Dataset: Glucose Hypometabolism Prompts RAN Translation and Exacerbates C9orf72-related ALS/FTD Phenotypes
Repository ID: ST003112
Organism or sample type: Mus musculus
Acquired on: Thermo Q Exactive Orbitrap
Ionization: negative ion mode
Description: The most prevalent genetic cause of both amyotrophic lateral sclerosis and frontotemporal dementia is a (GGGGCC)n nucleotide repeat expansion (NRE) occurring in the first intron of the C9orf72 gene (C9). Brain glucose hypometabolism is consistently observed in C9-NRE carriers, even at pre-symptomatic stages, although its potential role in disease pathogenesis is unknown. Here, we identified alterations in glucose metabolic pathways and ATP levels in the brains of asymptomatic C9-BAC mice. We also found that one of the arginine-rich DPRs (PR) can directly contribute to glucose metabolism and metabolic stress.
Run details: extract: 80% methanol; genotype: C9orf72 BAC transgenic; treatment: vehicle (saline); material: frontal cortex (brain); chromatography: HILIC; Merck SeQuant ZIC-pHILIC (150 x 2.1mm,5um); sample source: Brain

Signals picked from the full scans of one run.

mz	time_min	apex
391.021	10.98	3.0e4
192.066	10.98	2.9e4
272.089	11.00	3.5e5
496.088	11.00	2.1e5
288.066	11.00	1.6e5
796.227	11.00	1.3e5
367.989	11.00	7.3e4
159.066	11.00	7.2e4
169.098	11.00	6.0e4
127.004	11.00	5.9e4
286.912	11.00	5.5e4
149.024	11.00	4.7e4
176.817	11.00	4.1e4
250.145	11.00	3.6e4
268.930	11.00	3.4e4
185.057	11.00	3.3e4
180.030	11.00	3.1e4
86.025	11.00	3.1e4
182.046	11.00	2.9e4
78.919	11.02	1.6e5
920.244	11.02	8.9e4
136.040	11.02	6.7e4
131.071	11.02	4.0e4
214.783	11.02	3.7e4
169.062	11.02	3.6e4
818.208	11.02	3.2e4
216.780	11.02	3.2e4
170.082	11.02	2.8e4
306.091	11.04	2.6e5
122.025	11.04	1.8e5
80.917	11.04	1.7e5
306.214	11.04	1.2e5
125.900	11.04	1.0e5
142.917	11.04	6.9e4
252.884	11.04	6.5e4
344.033	11.04	5.4e4
193.014	11.04	4.7e4
333.049	11.04	3.6e4
369.986	11.04	3.6e4
179.046	11.04	3.2e4
113.061	11.04	2.5e4
135.056	11.04	2.3e4
99.006	11.06	1.6e5
271.960	11.06	1.4e5
269.962	11.06	1.3e5
324.093	11.06	1.1e5
169.087	11.06	6.2e4
83.025	11.06	4.4e4
356.059	11.06	4.3e4
165.067	11.06	4.2e4
89.003	11.06	3.8e4
166.054	11.06	3.7e4
256.061	11.06	3.2e4
657.124	11.06	2.7e4
165.030	11.06	2.4e4
252.935	11.08	2.6e5
254.933	11.08	2.4e5
481.100	11.08	1.6e5
280.103	11.08	8.8e4
154.015	11.08	8.7e4
123.056	11.08	5.8e4
497.092	11.08	4.5e4
236.078	11.08	4.4e4
101.061	11.08	4.2e4
347.025	11.08	4.1e4
330.054	11.08	3.6e4
139.051	11.08	3.4e4
256.992	11.08	3.1e4
299.038	11.10	3.0e5
635.142	11.10	2.5e5
211.001	11.10	2.3e5
204.004	11.10	7.3e4
247.093	11.10	6.6e4
503.162	11.10	6.3e4
234.034	11.10	5.4e4
404.054	11.10	3.6e4
356.976	11.12	2.0e5
475.111	11.12	1.3e5
493.108	11.12	8.1e4
216.013	11.12	7.8e4
258.062	11.12	7.6e4
244.014	11.12	7.6e4
334.071	11.12	5.7e4
135.050	11.12	2.8e4
234.991	11.14	2.8e5
329.112	11.14	2.2e5
74.025	11.14	1.3e5
188.056	11.14	1.1e5
343.091	11.14	1.0e5
374.053	11.14	1.0e5
490.095	11.14	9.6e4
357.027	11.14	9.5e4
371.083	11.14	9.5e4
331.055	11.14	5.9e4
368.065	11.14	4.3e4
320.062	11.16	2.9e5
330.064	11.16	2.6e5
146.064	11.16	2.6e5
146.036	11.16	2.2e5
146.025	11.16	1.8e5
379.069	11.16	1.1e5
650.215	11.16	9.2e4
244.023	11.16	8.7e4
236.005	11.16	7.5e4
111.020	11.18	3.3e5
293.099	11.18	2.7e5
127.997	11.18	8.7e4
419.009	11.18	5.5e4
72.993	11.18	5.2e4
504.090	11.20	1.9e5
174.775	11.20	1.3e5
119.037	11.20	6.1e4
174.708	11.22	1.8e5
145.805	11.22	1.7e5
127.004	11.22	1.3e5
349.041	11.22	1.1e5
360.034	11.22	6.3e4
337.089	11.22	5.8e4
317.057	11.22	4.2e4
393.013	11.24	3.7e5
123.902	11.24	3.5e5
113.024	11.24	3.1e5
522.087	11.24	1.7e5
321.087	11.24	1.7e5
201.021	11.24	1.6e5
125.900	11.24	1.3e5
278.002	11.24	1.3e5
212.999	11.24	9.7e4
87.766	11.24	5.1e4
175.011	11.26	3.1e5
634.153	11.26	2.8e5
202.072	11.26	2.7e5
122.025	11.26	1.9e5
238.020	11.26	1.8e5
300.039	11.26	1.2e5
534.122	11.26	8.2e4
514.997	11.26	7.2e4
89.763	11.26	3.5e4
130.040	11.28	1.3e5
100.040	11.28	1.2e5
127.897	11.28	8.5e4
129.032	11.28	8.3e4
389.013	11.28	8.2e4
839.162	11.28	7.2e4
152.035	11.28	7.2e4
86.000	11.28	3.9e4
374.041	11.30	3.4e5
98.025	11.30	2.6e5
663.132	11.30	1.6e5
175.059	11.30	1.5e5
436.023	11.30	1.4e5
257.028	11.30	1.3e5
679.193	11.30	9.8e4
394.016	11.30	8.5e4
478.131	11.30	6.6e4
350.881	11.30	6.2e4
378.104	11.30	3.6e4
766.108	11.32	3.0e5
190.015	11.32	2.9e5
146.091	11.32	2.6e5
391.032	11.32	2.2e5
487.100	11.32	2.0e5
175.275	11.32	1.1e5
330.979	11.32	1.1e5
265.020	11.32	8.7e4
354.064	11.32	8.6e4
136.040	11.32	7.2e4
254.006	11.32	6.9e4
357.027	11.32	6.2e4
131.071	11.32	5.9e4
368.066	11.32	3.4e4
347.060	11.32	3.1e4
393.048	11.34	3.3e5
173.045	11.34	7.5e4
330.044	11.36	3.4e5
563.183	11.36	1.6e5
376.041	11.36	1.5e5
143.108	11.36	1.2e5
620.137	11.36	1.1e5
429.058	11.36	9.9e4
128.030	11.36	7.8e4
154.087	11.36	6.3e4
276.036	11.36	3.2e4
99.045	11.36	2.5e4
396.060	11.36	2.4e4
301.065	11.38	2.6e5
132.071	11.38	2.4e5
221.025	11.38	1.8e5
74.025	11.38	1.3e5
356.976	11.38	1.2e5
125.900	11.38	1.0e5
503.162	11.38	9.9e4
392.051	11.38	9.5e4
463.049	11.38	8.7e4
156.912	11.38	7.8e4
284.089	11.38	2.5e4
96.009	11.39	9.5e4
372.980	11.39	8.7e4
450.136	11.39	7.8e4
139.015	11.39	7.6e4
